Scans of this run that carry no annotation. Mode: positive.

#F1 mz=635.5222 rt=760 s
<peaks>
283.2644, 0.98
284.2659, 0.10
309.2796, 0.05
311.2957, 1.00
312.2978, 0.08
633.4962, 0.02
635.5188, 0.03
</peaks>

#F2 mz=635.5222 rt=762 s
<peaks>
283.2640, 1.00
284.2678, 0.07
309.2787, 0.02
311.2951, 0.80
312.2977, 0.07
328.3175, 0.02
635.5261, 0.03
</peaks>

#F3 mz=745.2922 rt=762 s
<peaks>
103.0774, 0.01
743.3405, 0.01
745.2914, 1.00
</peaks>

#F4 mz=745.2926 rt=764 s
<peaks>
103.0749, 0.01
147.1013, 0.01
743.3409, 0.01
745.2921, 1.00
</peaks>

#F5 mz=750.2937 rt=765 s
<peaks>
746.2912, 0.22
747.2922, 1.00
748.2911, 0.63
750.2935, 0.09
</peaks>

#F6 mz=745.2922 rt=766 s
<peaks>
744.3363, 0.05
745.2915, 1.00
745.4996, 0.03
745.5795, 0.08
</peaks>

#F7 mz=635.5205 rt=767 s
<peaks>
283.2631, 1.00
284.2682, 0.12
309.2785, 0.07
311.2942, 0.94
312.2970, 0.11
633.4960, 0.06
635.5178, 0.13
</peaks>

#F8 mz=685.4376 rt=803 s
<peaks>
685.4376, 1.00
</peaks>

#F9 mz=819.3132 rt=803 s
<peaks>
819.3140, 1.00
</peaks>

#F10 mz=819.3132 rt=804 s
<peaks>
819.3122, 1.00
</peaks>

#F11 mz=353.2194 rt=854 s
<peaks>
124.0889, 0.21
148.0876, 0.50
149.0897, 0.10
189.1133, 0.05
230.1397, 1.00
231.1407, 0.17
296.2974, 0.05
</peaks>

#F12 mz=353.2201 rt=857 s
<peaks>
124.0870, 0.12
148.0872, 0.52
149.0894, 0.10
189.1122, 0.05
230.1404, 1.00
231.1444, 0.18
254.1432, 0.05
271.1709, 0.04
</peaks>

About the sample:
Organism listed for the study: Homo sapiens
Instrument: maXis
Sample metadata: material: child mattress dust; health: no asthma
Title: Mattress Dust
Tags: asthma
